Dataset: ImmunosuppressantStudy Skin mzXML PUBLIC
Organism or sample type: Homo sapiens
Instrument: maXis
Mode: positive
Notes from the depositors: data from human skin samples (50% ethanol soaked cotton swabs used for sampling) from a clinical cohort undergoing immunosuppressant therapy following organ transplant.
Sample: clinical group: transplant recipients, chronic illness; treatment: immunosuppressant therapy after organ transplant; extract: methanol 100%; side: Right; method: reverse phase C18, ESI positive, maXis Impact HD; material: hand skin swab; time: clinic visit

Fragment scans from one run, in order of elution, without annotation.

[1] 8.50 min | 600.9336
115.1111   48
117.0905   36
173.1530   100
231.1958   32
369.2560   36
371.2379   40
387.2675   23
427.3025   25
485.3436   24
543.3825   21

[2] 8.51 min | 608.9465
115.1114   43
117.0906   42
173.1530   100
174.1565   18
231.1955   41
233.1748   15
311.2198   17
369.2604   18
371.2418   24
429.2810   15

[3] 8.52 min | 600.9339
115.1114   45
117.0911   40
118.0945   19
173.1537   100
174.1582   29
233.1724   39
371.2378   28
427.3005   24
429.2840   30
503.3578   19

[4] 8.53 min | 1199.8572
115.1118   3
173.1541   14
174.1568   5
231.1946   6
232.1915   2
249.2010   2
1195.9058   5
1196.9097   7
1197.9185   2
1199.8571   100

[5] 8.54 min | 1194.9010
115.0742   10
115.1115   25
117.0906   17
173.1532   100
174.1549   28
175.1345   12
231.1975   23
233.1709   14
289.2329   13
1194.9014   50

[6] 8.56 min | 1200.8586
117.0921   7
153.0926   7
165.0844   7
173.1538   19
211.1729   7
565.4056   7
621.4814   7
940.3967   7
1197.8953   8
1200.8605   100

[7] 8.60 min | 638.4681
115.1126   36
117.0907   42
173.1517   100
231.1951   38
233.1730   50
283.2594   30
369.2582   22
371.2386   23
429.2783   29
563.3755   27

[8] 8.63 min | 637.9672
115.1122   28
117.0899   24
173.1529   100
175.1321   13
231.1962   27
233.1753   25
371.2409   14
387.2719   14
429.2810   18
621.4241   16

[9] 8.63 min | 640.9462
115.1128   3
173.1538   7
231.1957   2
255.1561   3
311.2197   2
369.2624   3
371.2419   4
429.2831   4
621.4189   3
640.9469   100

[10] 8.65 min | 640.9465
115.1119   4
173.1522   7
231.1966   2
311.2173   2
313.1962   2
369.2608   3
371.2386   2
429.2832   3
621.4180   2
640.9468   100

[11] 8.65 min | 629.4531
115.1118   32
117.0901   41
173.1536   100
174.1570   20
231.1909   21
233.1748   22
311.2192   16
369.2599   15
387.2755   18
429.2791   25

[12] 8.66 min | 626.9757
115.1126   53
117.0910   73
173.1540   100
175.1330   35
233.1731   46
311.2182   22
369.2627   23
371.2367   46
429.2791   29
485.3452   24

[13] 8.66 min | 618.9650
123.0802   35
333.1657   75
335.1889   78
415.9714   28
476.0049   39
477.9926   42
540.0059   100
558.0069   50
616.5894   32
617.4393   50

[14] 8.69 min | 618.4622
209.1145   59
248.9810   57
267.9425   44
281.2407   45
354.9337   52
393.9662   48
415.0064   43
455.9910   60
540.0017   76
559.5186   100

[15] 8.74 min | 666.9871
159.1413   30
173.1538   100
231.1958   53
233.1721   53
313.1934   28
380.2404   42
429.2793   32
496.3324   34
621.4240   30
623.4142   31

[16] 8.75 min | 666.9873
115.1105   37
117.0912   42
173.1540   100
175.1316   36
231.1934   28
233.1737   30
371.2405   21
427.3001   17
438.2949   20
621.4173   16

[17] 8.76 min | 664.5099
115.0765   17
115.1094   26
117.0898   45
173.1536   100
175.1328   35
231.1938   27
233.1718   39
485.3362   19
495.2643   19
496.8336   21

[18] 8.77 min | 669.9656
117.0896   4
173.1545   15
174.1593   4
311.2163   4
369.2541   4
371.2405   9
429.2836   5
485.3426   5
487.3284   4
669.9663   100

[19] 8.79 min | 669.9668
115.1104   3
117.0911   2
173.1530   10
231.1940   4
311.2192   2
369.2623   4
371.2408   5
387.2711   3
429.2861   3
669.9669   100

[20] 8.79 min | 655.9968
115.1110   35
117.0907   60
173.1520   100
174.1567   18
175.1317   17
231.1953   41
233.1713   38
387.2730   17
429.2783   19
563.4047   16

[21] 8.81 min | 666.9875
115.1108   47
117.0907   35
173.1528   100
174.1566   16
175.1332   19
231.1947   24
233.1732   18
369.2605   13
371.2390   13
429.2797   21

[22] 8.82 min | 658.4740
115.1112   31
117.0911   59
173.1525   100
175.1329   20
231.1928   27
233.1728   19
311.2189   38
369.2597   24
371.2408   27
601.4370   15

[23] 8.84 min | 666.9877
115.1106   53
117.0904   33
173.1530   100
175.1323   23
231.1937   34
233.1745   22
369.2617   17
371.2401   23
429.2807   23
487.3220   13

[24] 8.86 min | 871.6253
117.0901   100
175.1344   72
233.1744   69
291.2126   40
447.2879   25
487.3233   25
505.3347   29
621.4183   34
737.5024   31
795.5406   25

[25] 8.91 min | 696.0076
115.1107   34
117.0907   39
159.1375   15
173.1532   100
175.1307   16
231.1942   25
233.1736   43
313.1978   19
429.2794   15
485.3419   13

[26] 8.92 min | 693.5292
115.1123   52
117.0908   52
173.1528   100
175.1314   16
231.1615   13
231.1946   41
233.1760   31
369.2592   17
371.2408   18
430.2832   14

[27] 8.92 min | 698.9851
115.1109   3
173.1534   14
175.1332   4
231.1939   6
311.2216   3
369.2619   3
371.2408   4
429.2816   4
543.3892   4
698.9862   100

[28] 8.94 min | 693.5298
115.1111   30
117.0906   32
173.1534   100
174.1569   11
175.1318   17
231.1952   49
233.1741   23
311.2162   12
313.1974   12
371.2402   12

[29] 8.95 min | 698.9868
115.1104   5
117.0907   3
173.1523   12
231.1948   3
311.2186   2
371.2401   3
387.2700   2
427.3058   2
429.2800   3
698.9874   100

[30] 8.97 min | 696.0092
115.1114   24
117.0907   32
173.1532   100
174.1572   11
175.1326   19
231.1954   35
233.1747   15
311.2192   13
371.2407   14
429.2823   11

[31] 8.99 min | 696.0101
115.1117   52
117.0912   39
173.1537   100
175.1322   15
231.1952   43
233.1760   16
369.2606   12
371.2409   15
429.2830   21
445.3104   13

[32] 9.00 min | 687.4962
115.1108   32
117.0913   39
173.1525   100
174.1555   22
231.1923   27
233.1746   23
313.1961   21
369.2622   24
371.2379   22
429.2792   31

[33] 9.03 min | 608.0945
87.0438   68
117.0913   82
175.1328   74
255.2279   88
283.2621   99
339.2824   84
371.2407   100
467.8052   78
605.4360   93
606.4515   82

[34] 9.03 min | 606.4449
117.0900   60
175.1316   62
233.1750   51
253.2149   73
309.2745   62
319.1501   53
389.2523   91
390.2554   56
505.3325   74
603.4542   100

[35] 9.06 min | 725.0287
115.1114   26
117.0914   35
173.1522   100
174.1568   21
175.1333   20
231.1933   19
233.1728   26
429.2798   23
445.3137   24
487.3219   29

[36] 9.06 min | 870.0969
87.0450   54
115.0736   26
117.0895   26
145.0836   19
175.1316   19
203.1250   19
233.1737   19
255.2312   100
261.1697   18
269.2449   27

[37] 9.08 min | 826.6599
227.2003   7
241.2148   4
255.2320   100
255.3021   5
256.2350   21
269.2469   11
299.2555   4
823.5308   4
823.6336   4
826.6660   14

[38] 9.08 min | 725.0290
115.1111   28
117.0915   40
173.1535   100
174.1559   17
175.1310   16
231.1938   50
233.1741   20
313.2003   15
369.2587   23
429.2808   21

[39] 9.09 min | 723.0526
115.1108   42
117.0906   34
173.1535   100
175.1341   14
231.1957   31
233.1739   14
369.2570   19
371.2399   15
387.2706   9
429.2801   13

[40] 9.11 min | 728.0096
115.1115   5
173.1539   15
185.1340   3
214.1567   2
231.1963   4
311.2186   3
369.2604   3
429.2813   4
543.3846   2
728.0095   100

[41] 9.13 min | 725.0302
115.1112   38
117.0914   22
173.1532   100
174.1566   12
175.1327   13
231.1952   34
233.1749   19
289.2370   13
369.2605   13
429.2827   15

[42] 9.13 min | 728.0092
115.1114   5
173.1535   10
185.1338   2
214.1562   2
231.1956   5
311.2185   2
371.2429   2
429.2834   3
485.3455   2
728.0093   100

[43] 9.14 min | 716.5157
115.1114   26
117.0904   17
173.1539   100
175.1368   25
231.1961   28
233.1776   23
311.2181   23
429.2817   22
487.3242   24
503.3596   16

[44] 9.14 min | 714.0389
115.1110   36
117.0903   33
173.1537   100
174.1568   11
175.1316   17
231.1954   20
233.1742   21
369.2617   9
429.2833   13
485.3484   10

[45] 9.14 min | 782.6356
87.0471   8
133.0847   6
197.0770   6
227.2008   8
241.2171   5
255.2328   100
256.2352   24
257.2357   7
269.2460   27
782.6359   11

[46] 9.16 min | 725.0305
115.1115   45
117.0913   30
173.1539   100
175.1331   18
214.1547   12
231.1961   31
233.1744   23
289.2378   12
371.2383   16
445.3131   13

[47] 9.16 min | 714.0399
115.0750   15
115.1116   38
117.0894   48
173.1530   100
175.1322   28
233.1726   49
255.1540   15
371.2406   20
429.2799   27
488.3347   18

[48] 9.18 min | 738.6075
227.1990   12
233.1752   4
241.2166   4
255.2315   100
256.2336   18
269.2476   24
270.2494   8
735.4878   5
735.5392   4
738.6077   10

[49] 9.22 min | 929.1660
117.0904   41
157.1220   19
173.1531   32
175.1332   26
255.2316   96
256.2333   29
269.2452   51
283.2623   100
284.2675   28
795.5363   19

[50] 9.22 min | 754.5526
115.1135   42
117.0903   29
173.1527   100
174.1575   34
231.1958   71
233.0791   28
369.2623   39
371.2434   31
429.2809   50
487.3282   28

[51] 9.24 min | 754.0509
115.1103   36
117.0908   48
173.1528   100
174.1574   19
175.1303   18
214.1520   20
231.1951   39
233.1719   23
429.2802   31
445.3144   17

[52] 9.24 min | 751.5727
115.1102   60
117.0898   35
173.1526   100
174.1591   11
175.1326   14
231.1933   39
233.1738   22
311.2155   14
371.2351   12
429.2798   18

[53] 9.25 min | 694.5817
199.1685   14
227.2035   11
255.2317   100
256.2354   29
269.2463   29
270.2494   18
283.2590   12
310.2824   13
359.2044   8
629.1045   9

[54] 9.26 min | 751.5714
115.0751   8
115.1108   32
117.0902   31
173.1527   100
175.1324   17
231.1950   24
233.1728   26
289.2359   11
349.2549   8
371.2416   13

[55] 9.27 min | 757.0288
115.1125   4
117.0906   6
173.1532   15
214.1525   4
231.1960   8
311.2189   4
369.2609   4
371.2404   4
445.3101   3
757.0291   100

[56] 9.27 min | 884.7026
89.0582   16
215.1998   13
255.2315   34
269.2451   22
283.2622   100
284.2657   18
327.2950   11
880.5956   13
881.9496   13
884.7081   16

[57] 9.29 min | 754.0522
115.1118   39
117.0909   30
173.1537   100
174.1574   16
175.1329   20
214.1546   15
231.1952   29
233.1744   28
311.2207   15
429.2811   24

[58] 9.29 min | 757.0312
115.1121   7
117.0926   4
173.1531   15
174.1585   3
214.1550   4
231.1965   6
369.2626   3
429.2838   5
487.3269   3
757.0318   100

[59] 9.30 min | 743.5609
115.1111   36
117.0892   32
157.1232   12
173.1536   100
231.1957   32
233.1725   36
311.2166   15
371.2415   25
427.3069   13
429.2812   14

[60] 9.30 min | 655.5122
121.1045   7
193.0804   7
229.0897   8
270.2608   12
309.2726   12
327.1457   9
345.2392   16
653.4931   10
653.5991   10
655.5126   100

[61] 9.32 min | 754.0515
115.1117   32
117.0908   23
173.1537   100
174.1570   13
175.1323   12
231.1955   37
233.1748   21
369.2614   10
371.2413   15
429.2811   16

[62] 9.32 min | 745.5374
115.1107   63
117.0919   33
173.1535   100
175.1326   25
231.1967   24
233.1739   23
307.2656   19
309.2780   67
429.2805   38
743.5521   22

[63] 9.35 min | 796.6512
255.2316   86
256.2364   29
269.2476   55
270.2565   8
283.2621   100
284.2658   24
388.3174   7
401.3078   6
793.4914   8
796.6471   21

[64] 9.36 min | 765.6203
175.1326   6
269.2438   8
283.2632   29
297.2698   6
312.2988   7
756.9946   6
763.5239   12
763.5814   7
763.8514   6
765.6212   100

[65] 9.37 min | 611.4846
87.0440   7
124.0855   6
255.2316   12
257.2409   6
267.1205   8
283.2617   10
353.2301   5
608.5791   6
609.4700   11
611.4855   100

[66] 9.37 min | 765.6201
117.0891   7
197.0745   6
255.2305   10
269.2462   10
283.2636   30
284.2704   10
311.2943   18
763.5300   13
763.8677   11
765.6215   100

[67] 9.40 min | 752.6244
115.1134   8
133.0849   10
173.1524   21
255.2317   100
256.2338   26
269.2483   37
270.2496   9
283.2628   98
284.2677   23
752.6213   10

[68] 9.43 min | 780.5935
115.1120   26
117.0910   20
173.1533   100
175.1327   18
231.1945   40
233.1745   21
281.2475   13
309.2755   17
371.2372   17
427.3095   13

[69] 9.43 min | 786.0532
115.1114   9
117.0891   6
173.1542   18
214.1548   4
231.1962   8
313.1959   5
369.2639   4
429.2810   5
487.3223   4
786.0523   100

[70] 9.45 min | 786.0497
115.1110   8
117.0907   5
173.1532   24
214.1544   5
231.1930   7
369.2635   4
429.2807   4
445.3170   4
487.3244   5
786.0521   100

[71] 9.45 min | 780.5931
115.1115   52
117.0914   39
173.1534   100
175.1319   23
231.1960   41
233.1734   23
281.2463   15
289.2380   22
309.2778   19
371.2418   16

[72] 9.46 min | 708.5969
133.0874   9
255.2311   64
256.2359   11
269.2468   46
270.2498   10
283.2627   100
284.2682   28
285.2695   8
299.2548   6
708.5911   16

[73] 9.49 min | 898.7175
115.0730   33
157.1217   40
233.1751   33
283.2620   100
284.2648   27
313.1998   28
389.2469   24
554.3729   31
795.5445   26
853.5952   33

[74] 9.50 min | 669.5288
233.1780   2
255.2281   5
256.2338   3
385.2324   7
386.2276   3
603.5054   3
667.4510   10
667.5128   7
667.7836   6
669.5278   100

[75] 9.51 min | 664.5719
117.0874   12
255.2316   100
256.2365   11
269.2483   50
270.2505   20
283.2630   82
284.2683   16
309.2770   12
311.2875   9
661.4943   10

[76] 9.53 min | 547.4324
123.0470   5
149.1293   5
181.0809   8
201.1231   6
263.1610   100
264.1646   24
265.1684   7
399.2127   6
545.4383   8
547.4332   23

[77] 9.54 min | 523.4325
177.1278   7
204.0455   6
208.0790   5
251.1223   5
263.1606   7
298.3500   6
307.1476   6
313.1694   6
437.2318   6
523.4330   100

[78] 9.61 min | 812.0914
115.1118   40
117.0913   37
173.1525   100
174.1563   16
231.1943   34
233.1738   29
289.2375   12
311.2178   22
429.2805   16
487.3260   19

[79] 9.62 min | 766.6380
133.0846   5
227.2016   5
255.2294   14
256.2350   4
269.2465   17
283.2623   100
284.2663   23
297.2793   4
764.1940   3
766.6359   9

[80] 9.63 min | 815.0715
115.1122   8
173.1536   26
231.1947   10
369.2582   4
429.2819   8
447.2951   4
487.3192   6
543.3837   5
563.3837   4
815.0723   100

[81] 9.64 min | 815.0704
115.1109   17
117.0922   4
173.1533   25
185.1353   5
231.1953   12
311.2171   4
371.2409   7
429.2816   4
561.3972   4
815.0727   100

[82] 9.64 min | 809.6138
115.1118   40
117.0908   34
173.1524   100
175.1310   25
231.1943   43
233.1737   27
243.1738   14
283.2654   12
313.1971   12
465.3444   12

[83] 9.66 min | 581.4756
271.1551   2
281.2558   2
283.2628   6
298.3437   3
327.0902   2
391.2260   2
578.6629   5
579.4976   4
579.6695   3
581.4745   100

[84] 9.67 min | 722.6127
89.0602   5
227.2021   5
255.2315   31
256.2354   7
269.2481   20
270.2499   4
283.2637   100
284.2671   21
285.2676   3
722.6025   14

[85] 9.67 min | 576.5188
165.0565   13
199.1680   18
227.1999   23
235.1279   15
255.2315   61
269.2456   47
283.2615   100
284.2653   32
377.2333   9
574.5138   11

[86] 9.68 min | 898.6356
87.0433   59
117.0918   63
175.1344   100
233.1756   88
291.2166   61
409.2676   55
447.2910   54
467.3067   70
505.3337   68
679.4537   63

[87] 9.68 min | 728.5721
239.0889   6
255.1147   7
256.2356   6
284.2682   9
351.2147   6
401.2402   6
671.5659   9
725.5457   14
726.5709   9
728.5718   100

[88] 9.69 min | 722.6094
133.0849   9
176.1165   7
199.1660   8
255.2309   18
269.2460   25
283.2623   100
284.2651   12
285.2652   9
720.5790   8
722.5999   28

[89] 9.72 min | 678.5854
227.1982   5
255.2305   33
256.2338   6
269.2461   14
283.2619   100
284.2659   20
285.2704   5
505.3348   4
525.3438   5
678.5793   5

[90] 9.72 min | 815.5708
115.1101   10
117.0873   17
173.1529   26
214.1564   9
231.1942   15
387.2697   9
427.3125   8
601.4206   8
717.5377   8
815.5700   100

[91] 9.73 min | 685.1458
117.0911   6
133.0887   3
175.1322   5
207.1348   3
233.1742   4
291.2114   3
351.2152   3
429.2832   4
681.5640   3
683.5417   100

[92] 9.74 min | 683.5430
117.0905   12
175.1336   6
283.2621   9
284.2661   10
505.3353   6
621.4205   8
680.7184   6
680.9575   7
681.5603   7
683.5419   100

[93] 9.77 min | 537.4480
123.0329   6
221.1148   7
263.1217   7
281.3002   8
282.2770   19
351.1841   6
365.1729   8
477.2472   8
535.2872   6
537.4467   100

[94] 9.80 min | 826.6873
133.0862   6
177.1102   6
255.2295   4
269.2480   6
283.2619   100
284.2654   29
285.2712   5
297.2805   8
298.2816   5
824.6852   11

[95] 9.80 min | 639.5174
197.1168   2
283.2635   7
284.2661   2
285.2676   2
309.2796   3
311.3005   2
327.1333   2
637.3168   2
637.5341   6
639.5165   100

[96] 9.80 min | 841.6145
115.1116   81
117.0905   43
173.1532   100
174.1524   24
175.1337   34
231.1966   73
233.1750   31
289.2363   32
485.3431   27
545.3658   27

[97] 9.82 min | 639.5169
163.0771   3
269.2524   4
283.2627   6
284.2740   8
285.2677   4
309.2793   8
310.2811   5
311.2924   4
637.5386   22
639.5167   100

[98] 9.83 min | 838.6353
101.0933   15
115.0747   19
115.1112   38
117.0918   47
173.1535   100
175.1325   23
231.1998   30
233.1754   28
289.2361   25
445.3073   15

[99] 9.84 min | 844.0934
115.1115   8
173.1535   34
231.1947   7
289.2361   10
311.2220   7
371.2368   8
429.2828   7
841.1100   8
841.5831   8
844.0947   100

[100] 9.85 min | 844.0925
115.1123   8
117.0903   15
173.1533   23
214.1563   6
231.1946   7
289.2335   5
429.2845   7
795.5496   5
841.5958   5
844.0925   100

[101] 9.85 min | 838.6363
115.0747   20
115.1116   45
117.0907   30
173.1522   100
175.1318   25
231.1946   55
233.1742   20
269.2514   16
369.2620   16
371.2338   18

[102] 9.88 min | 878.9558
117.0909   73
175.1322   70
291.2137   55
447.2923   100
505.3335   49
554.8706   49
563.3741   60
583.8923   48
621.4186   56
737.5031   45

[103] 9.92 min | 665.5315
309.2784   27
311.2838   19
322.2103   21
389.2578   24
409.2565   19
438.2917   23
467.3082   30
583.3995   26
663.5598   29
665.5322   100

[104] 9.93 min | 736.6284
117.0911   11
177.1132   6
255.2344   23
269.2469   14
283.2626   100
284.2674   35
297.2797   9
734.2913   6
734.5544   7
736.6340   6
